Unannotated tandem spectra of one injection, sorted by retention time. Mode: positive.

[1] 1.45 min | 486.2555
486.2565:476 484.2844:134 373.1728:152 356.0959:119 339.1295:110 337.1557:126 324.0985:127 292.1312:130 286.1773:162 270.1136:115 267.1399:114 265.0845:109 261.1245:149 260.1929:235 244.1297:162 243.1695:162 240.1406:113 227.1069:144 226.1198:267 225.0841:126 204.1347:194 197.1260:128 189.0929:170 182.0510:123 171.0777:369 157.0978:123 147.0512:128 143.0824:156 138.0567:123 136.0785:140 136.0636:125 129.1016:999 127.0875:115 113.0696:124 88.0369:110 84.0813:261

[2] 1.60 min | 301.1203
301.1196:999 299.0905:139 289.1102:203 283.1041:158 274.1322:156 271.0972:223 257.1109:115 253.0855:312 249.0765:213 242.0833:120 239.0989:119 235.0746:153 231.0638:160 221.0771:120 214.0980:119 214.0599:122 213.0549:199 205.0838:139 203.0719:133 197.1292:251 186.0984:186 171.0581:106 169.0742:225 158.1201:128 158.0605:133 154.0707:267 151.1217:137 141.1000:187 136.0748:230 131.0701:111 130.0652:326 129.0989:169 110.0705:106 98.9875:124 98.0693:131 84.9582:169

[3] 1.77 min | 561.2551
406.1659:122 405.1637:626 389.1551:67 388.1458:68 387.1526:725 373.1668:49 370.1266:47 363.1597:73 362.1595:405 345.1506:61 344.1485:344 319.1579:36 316.1521:71 309.1104:98 299.1233:35 267.0858:166 250.0763:137 249.0758:999 241.0705:33 240.0694:171 232.0695:65 231.0654:815 223.1002:33 221.0832:56 214.0592:35 213.0544:404 205.0849:80 203.0695:59 201.1257:30 187.0735:44 185.0591:55 169.0643:53 167.0478:55 129.0992:47 98.9850:34 86.0624:32

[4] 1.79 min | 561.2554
406.1638:87 405.1644:433 389.1461:38 388.1460:144 387.1545:623 370.1324:48 363.1625:77 362.1588:390 345.1504:76 344.1490:284 316.1531:37 309.1076:110 298.1386:38 268.0923:29 267.0871:120 250.0777:133 249.0756:999 240.0705:255 233.0706:30 232.0658:48 231.0654:766 223.0984:36 221.0811:44 214.0585:63 213.0552:526 205.0850:29 203.0715:52 187.0759:43 185.0589:75 169.0647:50 167.0457:47 155.0807:34 132.1036:36 130.0534:29 129.1017:82 98.9860:30

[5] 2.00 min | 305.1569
305.1558:999 259.1409:69 250.1636:94 244.1649:81 228.9600:67 227.1388:83 221.8894:61 206.0675:64 193.0885:63 189.0629:69 186.1304:70 184.1639:61 182.9466:67 181.0967:90 157.0437:57 156.0786:92 156.0339:65 153.1038:60 144.1106:71 141.0640:64 134.0431:62 132.0802:87 130.0841:86 130.0604:66 128.0672:75 127.0873:128 120.0812:200 116.0335:62 107.0468:122 102.0539:101 95.0581:61 93.0435:69 86.0959:70 82.0665:68 67.8879:58 57.9728:57

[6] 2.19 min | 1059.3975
841.2981:21 839.3053:43 838.2969:70 748.2797:23 689.2411:23 523.2024:30 522.2640:23 522.2030:46 521.1976:285 485.1720:25 336.1306:101 320.1270:21 319.1211:167 318.1179:999 276.1060:23 229.0871:30 228.0863:300 210.0762:200 204.0890:26 186.0776:66 169.0656:29 168.0648:254 150.0550:54 138.0542:48 126.0546:185 109.0276:29

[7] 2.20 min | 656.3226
656.3221:868 569.2892:214 543.1741:365 524.2747:295 472.2043:589 416.1783:220 415.1807:999 412.1977:265 411.1931:265 340.0952:227 339.1998:378 338.1664:211 318.1295:950 277.1014:221 276.1151:252 268.1671:211 268.1355:238 242.1486:443 241.0805:493 227.1418:392 226.1169:328 199.1132:232 185.0614:245 168.0641:383 157.0959:403 156.0844:319 155.0811:781 148.0589:540 141.1084:272 138.0560:804 129.1015:353 127.0865:324 126.0540:418 120.0418:283 110.0720:241 86.0580:241

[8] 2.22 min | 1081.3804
1081.3767:999 1079.8715:30 1041.5190:27 1009.3663:35 879.2479:28 861.2909:49 860.2869:162 838.3287:32 770.3315:25 770.2599:56 764.2687:61 669.2415:26 668.2256:45 663.2571:26 577.1462:25 563.1894:27 562.2078:70 561.1842:118 545.1753:38 544.1945:44 543.1799:215 541.1401:26 522.1945:34 521.2001:46 453.1502:26 396.4355:25 344.0640:26 340.1013:138 336.1252:52 318.1176:134 276.1065:39 228.0848:69 210.0829:34 168.0656:100 138.0537:37 127.0579:25

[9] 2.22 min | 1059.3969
840.3260:22 839.3040:31 838.3113:42 523.1987:22 522.2010:61 521.1972:295 336.1280:141 320.1249:37 319.1231:139 318.1185:999 229.0923:37 228.0880:244 211.0784:28 210.0759:108 204.0881:24 186.0751:32 169.0674:23 168.0652:288 150.0555:34 138.0534:77 126.0551:104 108.0444:29

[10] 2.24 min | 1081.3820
1081.3804:999 1063.3708:30 1009.3616:38 937.2689:28 936.2797:36 862.2885:31 861.2935:49 860.3718:43 860.2884:192 789.2039:25 765.2687:36 764.2684:49 692.2318:26 668.2185:68 562.1913:47 561.1918:125 559.1599:27 545.1802:27 544.1779:57 543.1768:173 521.2022:60 471.1575:43 460.1425:25 340.0987:69 336.1194:50 319.1230:32 318.1185:114 276.1075:60 250.0863:28 244.0836:45 210.0770:49 204.0881:32 178.0752:50 168.0696:53 138.0522:26 125.0283:33

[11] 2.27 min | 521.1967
519.2472:435 506.2477:330 460.2240:312 377.1410:338 355.1753:325 326.1534:336 307.1784:353 290.1521:305 274.1412:297 269.1571:371 255.1443:325 244.1255:302 242.1243:379 235.1109:325 226.1183:387 210.1259:374 199.0749:290 189.0877:438 184.0717:330 183.0749:384 180.1077:297 179.0793:325 171.0771:802 169.0978:297 161.0702:312 159.0726:315 155.0810:459 143.0802:584 141.1029:510 138.0531:425 129.1026:999 127.0853:751 120.0799:860 115.0847:566 98.0590:533 84.0816:725

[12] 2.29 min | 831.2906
831.2903:58 655.2283:117 654.2211:205 636.2113:93 519.1901:28 518.1746:40 517.1786:94 473.1552:41 472.1538:59 470.2610:32 406.1471:33 388.1404:55 344.1238:37 343.1131:50 325.1032:29 318.1176:43 299.1283:37 298.1136:65 297.1090:273 296.0941:73 295.1328:27 295.0931:195 270.1128:32 259.0938:53 241.0805:40 228.0855:27 204.0856:28 189.0893:39 179.0757:133 179.0576:48 178.0721:999 168.0659:65 155.0819:34 138.0562:71 120.0441:150 96.0415:36

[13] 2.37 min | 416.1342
297.0989:94 295.0839:79 283.0849:24 277.0916:21 275.1387:23 259.0827:36 241.0723:43 214.0651:52 213.0803:20 196.0542:29 195.0698:51 179.0670:60 178.0663:999 176.0493:48 171.1050:37 171.0703:25 169.1279:45 169.0594:33 168.0593:111 161.0411:48 153.0983:22 150.0719:52 149.0529:49 148.0541:29 143.0757:20 136.0534:34 130.0451:122 129.0978:39 122.0559:36 120.0403:384 112.0832:31 110.0661:60 102.0511:57 86.0555:24 84.0777:27 84.0411:43

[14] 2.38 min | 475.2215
357.1284:222 329.1410:204 284.1198:213 268.1283:274 245.1059:482 245.0697:348 243.1241:280 229.1459:287 226.1123:269 217.0750:450 215.0972:413 209.1183:250 201.1141:218 199.0625:244 197.1574:249 187.0997:371 186.1177:198 181.0915:262 178.0658:352 173.0485:302 172.0555:215 171.0688:311 169.0916:253 155.0776:363 143.0755:237 137.0660:256 136.0671:435 132.0640:215 129.0976:999 129.0612:201 127.0832:380 115.0828:235 110.0669:522 102.0499:263 86.0945:312 86.0551:198

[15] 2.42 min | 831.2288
831.2281:33 829.2086:24 655.1778:56 654.1776:170 636.1664:35 518.1399:49 517.1380:117 472.1187:55 388.1046:33 344.0879:20 343.0876:65 318.0941:33 298.0879:54 297.0875:315 296.0768:62 295.0720:298 277.0847:36 259.0759:37 241.0647:44 204.0735:28 186.0641:30 179.0615:103 178.0594:999 168.0532:34 148.0495:29 138.0454:21 130.0389:23 129.0913:22 120.0354:242

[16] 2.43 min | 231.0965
231.0957:60 225.1451:78 213.0920:56 185.0896:79 183.0723:87 182.0701:117 181.0839:201 169.0686:134 168.0679:406 167.0599:234 159.0896:143 158.0847:999 157.0792:154 156.0689:210 156.0224:60 155.0692:68 154.0547:243 153.0882:55 146.0502:216 144.0668:145 143.0629:712 141.0552:86 132.0716:85 130.0533:454 128.0533:57 125.0614:96 118.0575:166 117.0487:93 110.0652:62 107.9214:60 105.0627:57 104.0455:59 102.0437:59 97.9839:72 96.0557:60 83.0539:60

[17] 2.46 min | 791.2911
791.2909:954 747.3055:191 711.2977:181 676.2356:305 658.2229:492 632.2570:425 615.2443:329 614.2385:223 556.2563:288 545.2067:245 527.2017:398 501.2177:233 483.2095:302 465.2054:195 400.1857:326 382.1772:364 340.0641:212 338.1542:233 318.0901:347 300.1529:196 286.1120:180 276.0842:271 244.1063:272 204.0668:209 189.0804:206 183.0662:188 171.0624:344 168.0514:661 155.0677:233 138.0423:385 136.0507:248 129.0903:999 127.0734:216 126.0454:417 116.0605:179 115.0766:247

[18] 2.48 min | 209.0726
151.0599:41 131.0349:22 121.0722:156 120.0698:999 107.0391:23 104.0467:27 103.0438:347 93.0602:28 91.0462:52 84.9532:24 77.0331:23

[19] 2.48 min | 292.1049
275.1194:207 261.0721:141 246.0997:159 191.1006:226 181.0811:252 177.0895:166 177.0438:169 176.0227:186 171.0872:163 162.0419:153 158.0808:383 157.9968:168 156.0590:146 154.0675:199 148.0358:216 147.0972:181 146.0861:302 146.0604:151 146.0436:158 144.0569:244 141.9717:193 140.0618:148 139.9844:202 133.0183:186 132.0708:151 130.0535:184 129.0910:188 123.9939:153 120.0696:999 110.0586:325 108.0356:212 100.0719:154 98.9755:154 93.0368:153 84.0734:652 84.0344:231

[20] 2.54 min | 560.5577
328.1312:92 299.0950:112 277.0890:99 276.1283:149 268.1049:90 258.0842:104 255.1211:109 245.0529:233 242.0898:105 226.0956:115 217.0622:147 216.1144:183 199.0510:120 189.0678:144 187.0892:99 187.0532:294 183.1311:156 181.0444:144 171.0586:125 169.1169:139 159.0611:223 155.0675:230 148.0456:172 143.0665:137 141.0887:94 141.0511:280 136.0487:110 130.0932:96 129.0899:999 127.0738:179 120.0687:241 115.0752:92 102.0450:163 101.0620:91 86.0882:89 84.0724:265

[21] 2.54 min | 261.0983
261.0954:68 235.0566:58 202.1186:63 197.0899:81 187.1050:92 176.0026:64 172.0951:72 171.0795:65 171.0519:56 170.0838:140 170.0516:158 169.0059:56 160.0959:186 156.0932:52 155.0594:71 152.0385:63 148.1055:60 148.0616:82 144.0684:114 139.0775:52 130.0510:116 129.0901:72 121.0688:95 120.0693:999 119.0392:66 117.0500:51 116.0590:108 110.0588:138 109.0161:58 104.0517:55 103.0424:239 97.9796:56 93.0574:108 91.0439:60 86.0517:69 84.0719:207

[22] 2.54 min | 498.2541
498.2545:999 324.1614:32 296.1690:20 274.1598:21 271.1509:53 258.1411:34 257.1351:175 226.0964:30 225.1027:23 212.1195:24 211.0901:24 198.1115:22 197.1098:195 185.1467:22 183.0952:48 176.1036:23 175.1020:377 171.0596:44 169.1169:20 159.0766:28 158.0770:131 156.0965:34 143.0676:26 142.0832:99 136.0601:24 130.0845:33 129.0900:43 129.0523:32 120.0683:23 116.0592:113 115.0742:67 113.0610:19 112.0754:40 102.0447:20 86.0871:81 84.0718:20

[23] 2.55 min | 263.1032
263.0993:81 249.0518:45 232.9944:60 219.0725:38 213.0507:36 179.0278:38 178.0566:38 177.0756:42 176.0255:38 170.0455:54 169.0343:49 166.0633:52 159.0551:36 159.0135:38 158.0702:36 157.0543:40 156.0545:40 155.0578:56 154.9787:37 152.0467:45 149.0868:45 149.0406:43 131.0287:39 129.0825:65 123.0318:38 121.0674:83 120.0632:999 120.0300:46 116.0538:122 112.0586:65 110.0539:119 104.0439:55 103.0402:141 102.0431:43 93.0574:58 84.0676:51

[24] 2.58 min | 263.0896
263.0878:61 251.0537:83 238.9916:57 227.0479:81 204.0612:54 195.0759:51 195.0163:117 187.0850:74 178.0358:96 177.0081:147 174.0063:52 166.0550:104 160.0813:78 160.0336:53 159.0660:53 159.0017:166 155.0375:54 148.0470:64 140.9944:213 131.0234:75 129.0777:115 124.0284:63 123.0563:70 121.0598:66 120.0580:999 116.0476:68 111.9834:53 110.0502:118 103.0323:129 98.0399:51 92.0391:62 91.0369:76 86.0793:59 84.0643:89 76.0605:53 72.0444:59

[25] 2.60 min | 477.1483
452.1010:350 323.0839:414 249.0498:275 244.0823:288 235.0744:290 229.0742:474 227.0534:344 226.0742:472 209.0545:331 201.0842:630 197.0931:288 197.0565:348 186.0883:360 183.1169:507 175.0868:339 173.0586:344 171.0439:794 157.0672:290 156.0474:687 155.0525:452 148.0318:326 143.0887:471 143.0564:546 136.0468:415 130.0235:500 129.0759:590 127.0607:627 120.0582:458 116.0480:350 115.0630:495 110.0498:999 102.0348:294 86.0797:425 86.0433:387 84.0641:304 84.0292:450

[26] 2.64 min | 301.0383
301.0356:919 299.1038:153 283.0763:371 279.0663:173 259.0294:154 239.0536:305 237.0729:271 220.1053:147 216.0060:381 214.0679:156 212.0652:204 211.0623:362 209.1070:210 197.0816:168 195.0325:370 192.9937:317 192.9701:175 185.0709:207 185.0480:372 183.0699:198 183.0363:175 180.1008:193 177.0223:999 167.0383:207 159.0144:679 144.0842:207 142.0356:166 141.0057:400 139.0701:173 130.0316:228 129.0899:338 110.0572:307 98.0831:203 96.0289:171 88.0285:158 84.0722:245

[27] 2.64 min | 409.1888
375.1792:91 344.1390:390 276.1236:518 259.1002:174 244.1052:97 243.1079:203 232.0686:96 231.0705:999 228.1453:150 215.1136:369 213.0978:77 213.0630:133 204.0830:97 203.0788:678 201.0995:166 197.1041:133 195.0124:141 185.1430:143 185.0708:228 183.0905:159 177.0018:169 173.1075:177 159.0582:106 158.0611:79 148.0434:85 147.0943:73 140.0546:147 130.0852:80 130.0340:127 129.0874:951 128.0920:178 120.0654:115 110.0571:155 102.0428:111 84.0711:298 84.0344:111

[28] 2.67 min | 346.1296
223.0647:51 212.0795:55 201.0853:205 193.0253:54 189.0754:59 188.0753:123 187.0723:999 184.0631:85 180.0430:71 176.9900:53 175.0877:62 170.0483:100 169.0608:86 161.0340:53 156.0724:58 152.1151:51 146.0268:51 142.0593:53 141.0749:269 136.0338:66 132.0759:92 130.0269:86 129.0773:192 128.0465:148 126.0672:50 120.0565:79 118.0650:50 116.0472:123 116.0124:54 112.0629:55 110.0484:88 96.0620:55 88.0214:74 86.0796:159 84.0644:87 83.0449:70

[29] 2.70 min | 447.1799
310.0683:100 261.1062:98 244.1337:81 229.0861:226 225.0899:91 219.1000:152 202.0932:133 201.0946:999 197.1010:81 189.0594:271 186.0989:96 185.1035:87 177.0753:148 175.0948:94 173.1039:153 171.0527:172 169.1106:93 159.0678:100 157.1091:254 155.0964:117 155.0594:132 143.0972:151 143.0598:195 136.0569:186 130.0873:106 129.0829:415 127.0684:179 126.0366:81 120.0639:333 116.0532:95 115.0712:153 110.0559:102 102.0378:93 86.0844:379 86.0461:117 84.0325:109

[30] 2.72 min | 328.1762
328.1755:57 282.1453:59 241.1249:80 232.1346:67 231.1358:297 198.1081:55 197.1023:158 195.0829:53 187.1135:56 185.0288:54 184.0783:63 183.1208:61 183.0325:204 178.0390:58 177.0775:53 171.0874:66 170.1125:127 169.1093:999 166.0344:72 161.0511:63 159.0707:66 149.0850:76 148.0794:61 132.0817:106 130.0196:56 129.0838:152 129.0473:64 126.0370:84 120.0650:170 115.0674:61 112.0572:52 110.0536:64 102.0387:74 98.0455:75 86.0843:57 84.0680:85

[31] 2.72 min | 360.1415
360.1390:189 351.0689:24 265.1034:27 264.1042:91 263.1021:999 247.0933:47 245.0918:42 243.0984:29 217.1024:175 215.1075:24 201.0954:80 197.0993:29 196.0841:28 195.0895:42 188.0499:22 177.0760:25 170.0367:39 166.0627:45 162.0905:22 159.0683:22 143.0582:27 136.0564:32 133.0403:25 132.0826:62 130.0341:33 129.0848:41 126.0355:39 121.0664:45 120.0638:203 117.0571:23 116.0542:140 112.0707:26 110.0547:36 102.0393:43 98.0453:65 86.0836:42

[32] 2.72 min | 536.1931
436.0255:163 377.1619:458 303.1260:127 277.1124:125 275.1353:232 268.0909:139 264.0943:196 254.1103:124 244.0950:198 242.1157:648 226.1260:197 204.1104:132 201.0919:151 197.0965:150 193.0695:415 189.0600:123 187.0450:129 185.1030:663 171.0515:255 168.0428:245 159.0526:130 157.1112:358 155.0607:127 138.0367:140 137.0600:147 136.0556:999 132.0462:555 129.0832:622 127.0684:126 120.0633:252 115.0707:181 113.0545:122 110.0561:159 102.0395:169 86.0837:335 86.0485:127

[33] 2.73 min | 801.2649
801.2657:999 738.2798:75 737.2767:115 727.2437:70 726.2427:89 698.2517:52 662.2599:50 614.1789:41 613.1778:81 549.1887:48 466.1588:52 441.1577:45 435.1488:73 434.1516:121 433.1489:564 369.1591:157 358.1263:79 356.0769:90 351.1161:44 336.1114:61 330.1348:42 318.0735:135 286.1014:43 246.0617:40 245.0604:333 240.0990:79 228.0553:62 226.0868:39 189.0601:40 187.0803:47 181.0717:75 168.0406:138 155.0592:42 138.0339:51 129.0842:53 126.0358:119

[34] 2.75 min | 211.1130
211.1132:406 194.0899:47 185.0442:23 184.1242:31 183.1222:257 167.0354:20 166.0977:28 165.0524:20 156.1351:24 155.1305:72 155.0554:150 154.0508:999 153.0435:223 139.1109:51 138.1073:381 137.0505:81 136.0823:30 127.0678:49 126.0597:68 125.0538:25 114.0746:125 114.0401:20 112.0081:64 110.0432:24 99.0759:27 99.0476:21 98.0447:140 86.0836:122

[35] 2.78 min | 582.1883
580.1082:148 486.1953:190 451.1442:152 448.0914:152 423.1540:445 359.1645:218 352.0882:182 325.1477:148 324.1012:210 304.0945:485 248.0811:153 247.0805:523 240.1061:223 230.0549:201 226.0902:238 205.0721:179 205.0400:230 183.0904:231 177.0780:231 177.0469:172 171.0562:453 169.1107:170 166.0656:999 159.0554:150 155.0981:239 155.0638:278 148.0429:234 143.0643:157 132.0487:649 129.0869:457 127.0708:260 120.0649:394 115.0722:230 110.0572:184 102.0417:160 101.0574:156

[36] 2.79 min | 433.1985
219.1000:125 216.1083:23 215.1056:156 211.1140:22 201.0938:29 199.1496:37 188.1188:105 187.1158:999 171.0495:21 169.1078:61 159.0542:35 143.0978:34 142.1004:88 129.0829:61 120.0614:47 110.0540:42 101.0552:113 86.0831:187 84.0686:36

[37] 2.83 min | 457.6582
420.1211:157 383.1366:137 309.1079:137 284.0789:202 283.0822:149 240.0945:158 231.0597:179 226.0844:225 226.0512:173 217.0861:599 207.9962:185 199.0802:158 199.0419:146 182.0222:254 181.0724:133 171.0517:252 169.0755:147 168.0790:141 159.0514:229 156.0537:327 155.0572:275 143.0979:216 141.0457:147 136.0546:220 130.0853:166 129.0826:999 127.0668:164 123.0616:248 120.0623:312 116.0528:182 115.0674:197 110.0546:217 102.0394:155 86.0835:228 84.0686:324 84.0301:181

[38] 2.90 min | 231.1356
229.0962:113 213.8467:86 194.0798:91 186.0788:83 183.0812:132 181.0419:82 173.0024:78 172.0486:75 170.0368:88 160.0496:81 155.0950:170 148.0987:83 145.0535:83 140.0916:75 140.0422:89 132.0602:89 129.0192:82 127.0704:151 126.0114:86 125.0265:79 122.0686:81 120.0630:77 119.0439:123 119.0298:91 116.0288:82 112.0845:78 112.0698:109 107.0382:84 104.0476:97 98.0418:78 98.0077:770 93.0601:101 86.0825:999 84.0686:219 83.0529:112 72.9850:74

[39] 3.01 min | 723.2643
723.2640:999 626.2978:180 625.2955:569 625.2069:89 624.2017:294 576.2227:113 527.2413:164 526.2368:500 479.2587:81 478.2579:235 477.1685:125 450.2666:79 429.1936:140 380.2020:140 379.1979:614 378.1070:153 351.2069:93 316.1192:261 310.1816:133 280.1393:277 268.1030:80 226.0962:84 211.1254:222 197.1101:700 189.0695:93 183.1324:301 171.0601:154 169.1181:306 169.0820:121 155.0672:140 148.0463:151 141.0895:102 129.0910:162 127.0747:113 120.0692:80 86.0887:110

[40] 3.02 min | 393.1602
391.1608:128 351.1341:214 286.1254:171 285.1392:203 273.0929:173 269.0970:165 263.0841:123 261.0998:122 258.1290:140 251.0837:119 241.1103:257 235.0920:197 227.0781:152 222.1050:133 217.0615:122 213.0689:140 201.1013:168 195.0961:133 177.0854:188 175.1037:205 159.0646:143 151.0732:190 146.0479:124 143.0667:135 139.0723:213 136.0616:406 132.0685:146 129.0902:592 120.0692:999 116.0602:157 110.0590:147 103.0452:119 102.0460:152 86.0884:270 86.0517:131 84.0742:248

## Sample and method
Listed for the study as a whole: Staphylococcus aureus, Staphylococcus haemolyticus, Acinetobacter pittii, Pantoea conspicua
Instrument: maXis
Sample: extract: 50% methanol; method: C18 reversed phase, positive mode, maXis Impact; material: bacterial isolate extract
Data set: Metabolome vs Metagenome Project
